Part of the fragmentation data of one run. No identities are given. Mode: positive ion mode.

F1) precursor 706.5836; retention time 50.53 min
[183.9973, 100] [185.0067, 31] [186.0098, 21] [688.7428, 10] [687.7079, 6] [187.0159, 2]

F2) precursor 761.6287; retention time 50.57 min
[184.0737, 100] [577.5194, 98] [185.0775, 11] [95.0854, 9] [265.2538, 5] [135.1177, 5] [97.1013, 5] [109.1013, 5] [121.1014, 4] [313.2761, 3] [339.2910, 3] [186.0780, 3] [123.1165, 3] [125.0007, 3] [237.2210, 3] [239.2385, 3] [111.1169, 3] [324.2534, 2] [267.2662, 2]

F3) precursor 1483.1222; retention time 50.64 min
[963.6145, 100] [780.5544, 92] [703.5952, 49] [794.5968, 10] [883.6545, 2] [781.2019, 2]

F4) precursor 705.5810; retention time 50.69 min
[184.0387, 100] [185.0121, 30] [687.6880, 12] [186.0378, 9] [686.6876, 5]

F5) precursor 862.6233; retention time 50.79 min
[677.6494, 100] [844.7374, 77] [520.6657, 28] [651.6644, 21] [538.6491, 9] [845.5779, 5] [803.8146, 5] [502.5984, 5] [700.7100, 4] [827.9232, 4] [804.7941, 3] [682.6407, 3] [678.6572, 2] [519.9004, 2] [605.6467, 2] [264.3277, 2] [223.0229, 2]

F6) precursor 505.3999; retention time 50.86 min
[488.5283, 100] [487.5161, 95] [432.3819, 35] [270.3075, 21] [497.5694, 15] [496.9075, 14] [449.5095, 9] [267.3192, 9] [266.2693, 8] [460.7215, 8] [283.2620, 8] [257.3038, 6] [403.3010, 5] [317.3947, 5] [446.9582, 5] [262.3304, 5] [489.5258, 4] [215.1961, 4] [173.1673, 4] [411.4576, 4] [422.4550, 4] [291.2381, 4] [333.3603, 4] [335.4163, 4] [151.1954, 4] [363.4273, 3] [441.7753, 3] [395.2911, 3]

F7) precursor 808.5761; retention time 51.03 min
[183.9896, 100] [184.9968, 27] [726.5281, 21] [255.1917, 18] [654.5933, 14] [791.4177, 14] [749.6639, 7] [186.0291, 6] [790.1281, 6] [623.6412, 5] [625.7179, 4] [626.5518, 3] [525.3547, 3] [762.8762, 3] [387.3699, 3] [750.5688, 2] [537.4087, 2] [721.6539, 2] [522.3135, 2] [649.6501, 2] [748.4986, 2]

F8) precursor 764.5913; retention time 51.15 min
[184.0737, 100] [623.5042, 17] [337.2743, 10] [666.4606, 10] [579.5258, 4] [125.0000, 3] [95.0854, 3] [185.0775, 2]

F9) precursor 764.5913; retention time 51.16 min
[623.5592, 100] [706.5929, 88] [579.5847, 31] [183.9787, 10] [666.5237, 8] [578.5769, 6] [577.6074, 5]

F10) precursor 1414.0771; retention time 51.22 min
[184.0737, 100] [125.0000, 13] [185.0772, 10] [98.9842, 4]

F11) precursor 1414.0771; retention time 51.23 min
[707.6451, 100] [706.7554, 99] [708.6085, 17] [721.6773, 16] [720.6826, 13] [890.7108, 8] [889.7308, 5] [1354.1027, 4] [722.6667, 3]

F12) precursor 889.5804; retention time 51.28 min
[184.0735, 100] [345.2782, 22] [289.2544, 15] [341.3044, 15] [629.5529, 14] [243.0277, 7] [317.0656, 7] [752.3256, 6] [205.8211, 6] [176.9368, 6] [669.9559, 6] [466.8930, 6] [462.5029, 6] [149.1490, 6] [251.9446, 6] [98.0297, 5] [134.0296, 5] [93.0229, 5] [202.2442, 5] [90.9814, 5] [281.8013, 5] [857.7792, 5] [586.0813, 5] [400.9802, 5]

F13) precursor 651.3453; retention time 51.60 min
[634.3568, 100] [295.2550, 91] [322.0257, 43] [633.3166, 15] [277.3015, 11] [341.3559, 9] [595.4539, 2] [195.1747, 2] [631.9986, 2]

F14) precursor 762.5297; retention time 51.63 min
[577.6242, 100] [184.0097, 24] [621.5834, 11] [603.6864, 5] [625.6368, 5] [184.9962, 3] [703.6046, 3]

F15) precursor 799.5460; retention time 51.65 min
[459.3367, 100] [461.3322, 85] [781.6437, 20] [487.3671, 12] [433.3090, 10] [339.3238, 4] [441.3276, 3] [443.2947, 3] [614.6187, 2] [600.7037, 2]

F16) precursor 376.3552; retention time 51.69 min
[376.3608, 100] [358.1442, 11] [359.3547, 9] [294.3139, 2] [252.1433, 2] [318.1583, 2] [340.2047, 1] [313.1642, 1] [331.3188, 1] [367.8351, 1] [278.3127, 1] [159.1436, 1] [244.2736, 1] [316.1828, 1] [182.1564, 1] [302.2287, 1] [341.3412, 1] [249.1381, 1] [96.0231, 1] [320.2392, 1] [332.1917, 1] [94.9324, 1] [124.1032, 1] [135.0363, 1] [222.1856, 1] [203.0266, 1] [279.2721, 1] [209.1692, 1]

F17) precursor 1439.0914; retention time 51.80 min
[732.5838, 100] [706.5841, 93] [733.5542, 31] [707.5606, 28] [746.5944, 14] [720.6104, 14] [915.6149, 6] [889.6211, 6] [747.6090, 5] [721.5790, 4] [1379.0374, 4] [1380.0074, 3] [916.6675, 2]

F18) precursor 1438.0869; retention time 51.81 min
[732.6246, 100] [706.6047, 93] [746.6545, 15] [720.6230, 13] [1379.1252, 6] [915.7031, 6] [889.6726, 5]

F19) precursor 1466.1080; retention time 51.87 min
[733.6104, 100] [732.6046, 80] [734.5970, 35] [747.6340, 15] [746.6271, 11] [916.6660, 7] [748.6532, 5] [915.6556, 3] [1406.1063, 3] [917.6965, 3] [1407.0898, 2]

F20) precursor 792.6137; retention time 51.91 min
[184.0736, 100] [609.4865, 26] [146.9817, 14] [733.4785, 11] [185.0772, 9] [587.5018, 6] [607.5558, 3] [186.0775, 3] [651.5258, 3] [694.4680, 2]

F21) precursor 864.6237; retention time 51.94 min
[522.5244, 100] [184.0737, 33] [284.2949, 23] [256.2654, 11] [540.5389, 9] [266.2840, 9] [679.5843, 9] [153.8031, 6] [302.9106, 6] [347.9146, 6] [299.1555, 6] [193.0664, 6] [240.8130, 6] [100.1264, 5] [136.1524, 5] [332.3951, 5] [286.2722, 5]

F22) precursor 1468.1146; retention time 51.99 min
[184.0736, 100] [185.0772, 24] [186.0779, 13] [125.0000, 8] [98.9839, 2]

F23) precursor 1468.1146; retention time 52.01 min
[734.6456, 100] [733.6490, 79] [735.6376, 64] [732.6714, 28] [736.7205, 18] [748.6470, 16] [747.7463, 11] [749.7881, 9] [917.8451, 6] [746.6749, 5] [1409.1936, 5] [918.8064, 5] [1408.1995, 4] [916.7451, 3]

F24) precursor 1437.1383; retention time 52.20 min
[732.6644, 100] [915.7098, 97] [705.7358, 58] [746.6989, 9] [705.0801, 5] [719.7606, 3] [733.6754, 3] [916.7177, 2] [888.7659, 2]

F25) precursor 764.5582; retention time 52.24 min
[183.9646, 100] [623.5686, 36] [524.3542, 11] [579.6084, 6] [283.2133, 4] [666.5530, 3] [706.5967, 3] [227.1155, 3] [480.4172, 2]

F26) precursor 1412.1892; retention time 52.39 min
[706.6940, 100] [705.7262, 90] [889.7344, 62] [888.7565, 36] [707.6825, 16] [890.7113, 14] [720.7007, 5] [719.7837, 3]

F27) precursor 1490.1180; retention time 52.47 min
[758.6488, 100] [732.6690, 90] [772.6885, 15] [746.7736, 12] [941.7274, 6] [915.6731, 6] [1431.2158, 5]

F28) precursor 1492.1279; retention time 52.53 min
[759.6736, 100] [733.6562, 85] [732.6507, 79] [758.6367, 77] [760.6830, 38] [734.6667, 23] [747.7302, 14] [773.6838, 12] [746.6732, 10] [772.7014, 10] [1433.1592, 8] [916.7539, 7] [748.6351, 6] [774.7252, 6] [1432.0857, 6] [941.6285, 4] [915.7290, 4] [942.7045, 4] [943.8005, 2]

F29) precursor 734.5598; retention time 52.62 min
[184.0562, 100] [185.0519, 29] [186.0414, 11]

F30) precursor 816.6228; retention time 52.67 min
[631.6346, 100] [758.6994, 37] [183.9669, 30] [630.6027, 15] [629.6176, 12] [718.6331, 9] [757.6129, 6] [799.7452, 6] [798.7847, 6] [675.5802, 5] [756.9662, 5] [605.6656, 3] [628.7487, 2]

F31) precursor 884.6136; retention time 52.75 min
[824.6432, 100] [602.5217, 31] [605.8369, 23] [504.5006, 21] [866.7247, 20] [825.8824, 17] [575.6927, 14] [630.4087, 13] [732.8322, 13] [768.8415, 12] [867.9249, 11] [476.4431, 11] [826.7419, 11] [250.9129, 10] [682.5690, 10] [185.1693, 9] [625.8251, 9] [726.7877, 9] [218.0733, 9] [840.7278, 8] [307.3658, 8] [609.7057, 8] [758.7833, 7] [310.1494, 7] [573.3819, 6] [561.5493, 6] [753.8369, 6] [184.0325, 6]

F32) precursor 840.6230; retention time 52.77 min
[655.6641, 100] [782.6783, 73] [654.7788, 24] [653.6453, 10] [782.0430, 6] [699.5869, 4] [641.8600, 4] [629.7186, 4] [656.2947, 3]

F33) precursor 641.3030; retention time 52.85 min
[624.1927, 100] [267.2062, 55] [339.9840, 24] [622.7849, 6] [624.8867, 2] [249.2079, 2]

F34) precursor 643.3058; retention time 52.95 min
[626.2042, 100] [267.2740, 36] [341.9381, 16] [269.2966, 13] [339.9635, 7] [624.5313, 6] [268.2700, 6] [359.2954, 4] [340.9847, 4]

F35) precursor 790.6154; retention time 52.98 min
[183.9908, 100] [605.5928, 91] [732.5692, 90] [649.5566, 87] [730.5261, 49] [591.5594, 39] [731.5383, 30] [692.4584, 21] [604.6036, 10] [524.3450, 10] [603.5745, 8] [729.5599, 6] [506.4003, 3] [772.6476, 3] [661.9116, 2] [606.6336, 2]

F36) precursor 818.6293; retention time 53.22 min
[633.7061, 100] [184.0211, 72] [607.6510, 72] [759.6964, 63] [760.7618, 43] [649.6486, 40] [720.6619, 31] [606.7531, 30] [800.7194, 20] [809.1620, 15] [605.5906, 13] [677.5823, 13] [619.7618, 13] [801.8892, 10] [185.1580, 8] [780.7005, 6] [758.6170, 6] [554.5773, 6] [530.5184, 5] [508.5399, 5] [782.8322, 4] [702.6511, 4] [770.8002, 4] [651.9496, 4] [632.8041, 4] [635.6198, 4] [731.7228, 4] [631.7570, 4]

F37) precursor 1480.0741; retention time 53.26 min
[759.6326, 100] [721.6162, 84] [758.6384, 69] [720.5953, 54] [760.6952, 52] [722.6217, 33] [773.6696, 17] [735.6304, 14] [772.6702, 10] [1421.1411, 9] [774.6626, 8] [904.7122, 7] [943.7169, 6] [734.6675, 6] [733.8401, 4] [1420.0862, 4] [736.6858, 4] [747.6342, 4] [942.7189, 3] [732.5638, 2] [903.6433, 2]

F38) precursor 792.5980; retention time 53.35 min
[651.5670, 100] [650.6304, 49] [607.6196, 39] [184.0020, 38] [606.6514, 10] [649.6586, 10] [605.6252, 6] [652.2292, 3]

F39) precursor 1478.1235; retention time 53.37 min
[758.6046, 100] [720.6037, 91] [734.6520, 15] [772.7216, 14] [941.6866, 7] [903.6267, 7] [1419.0607, 5]

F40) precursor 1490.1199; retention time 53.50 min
[758.6285, 100] [732.6034, 94] [772.6534, 14] [746.6371, 14] [941.7206, 6] [1431.1636, 6] [915.5768, 6] [706.6820, 2]

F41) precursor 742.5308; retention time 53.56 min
[184.0737, 100] [601.5115, 23] [146.9821, 18] [314.2778, 12] [559.4705, 11] [313.2745, 10] [537.4886, 10] [315.2808, 6] [95.0855, 4] [683.4644, 3] [600.5076, 3] [203.1803, 2] [125.0001, 2] [119.0858, 2] [204.1833, 2] [599.5056, 2] [109.1013, 2]

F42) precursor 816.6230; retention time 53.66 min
[631.6552, 100] [605.5828, 27] [758.6460, 12] [675.6753, 10] [718.6510, 9] [757.6158, 7] [630.6948, 5] [183.9847, 5] [629.7068, 3]

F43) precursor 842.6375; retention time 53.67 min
[657.6609, 100] [183.9924, 51] [784.6553, 22] [656.7318, 13] [655.7295, 12] [783.6276, 7] [824.8212, 4] [643.6982, 3] [744.5942, 2] [782.5616, 2]

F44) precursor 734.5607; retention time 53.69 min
[184.0432, 100] [185.0310, 24] [186.0177, 10]

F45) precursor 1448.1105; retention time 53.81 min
[758.6317, 100] [690.5964, 76] [772.7035, 14] [704.6196, 10] [941.7347, 8] [1389.1412, 4] [873.7089, 3]

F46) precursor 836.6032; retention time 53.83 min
[651.6433, 100] [184.0330, 50] [184.9997, 15] [186.0674, 5] [749.6047, 5] [754.7088, 4]

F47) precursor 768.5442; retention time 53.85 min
[184.0737, 100] [627.5268, 83] [585.4858, 45] [146.9821, 31] [709.4785, 31] [768.5524, 21] [563.5046, 17] [340.2934, 10] [670.4757, 10] [626.5234, 10] [339.2900, 7] [625.5203, 6] [341.2964, 6] [185.0773, 4] [95.0854, 2] [203.1802, 2]

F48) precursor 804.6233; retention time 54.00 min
[605.6694, 100] [746.6843, 23] [649.6393, 22] [745.6502, 14] [621.6708, 2] [744.7520, 2]

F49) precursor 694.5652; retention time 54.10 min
[184.0737, 100] [185.0774, 27] [186.0780, 11] [694.5668, 8]

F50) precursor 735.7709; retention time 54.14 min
[368.3893, 100] [369.3925, 100] [184.0735, 45] [387.2897, 40] [361.2737, 22] [376.2610, 8] [119.0857, 6] [350.2458, 6] [185.0773, 6] [252.2694, 5] [91.0538, 4] [95.0852, 4] [278.2850, 4] [203.1802, 4] [121.1013, 4] [93.0696, 3] [133.1012, 3] [107.0853, 3] [131.0857, 3] [186.0781, 3] [129.0546, 3] [109.1008, 2] [135.1169, 2] [117.0700, 2] [105.0698, 2]

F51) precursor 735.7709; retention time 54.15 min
[369.3873, 100] [368.4087, 99] [376.2639, 27] [350.2433, 18] [387.2833, 10] [718.6521, 8] [361.2744, 6]

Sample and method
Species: Homo sapiens
MS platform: LTQ Orbitrap Velos
Time: 12 hours
Material: Calu-3 2B4 cells
Treatment: mock infection
Method: lipidomics, positive mode
Project: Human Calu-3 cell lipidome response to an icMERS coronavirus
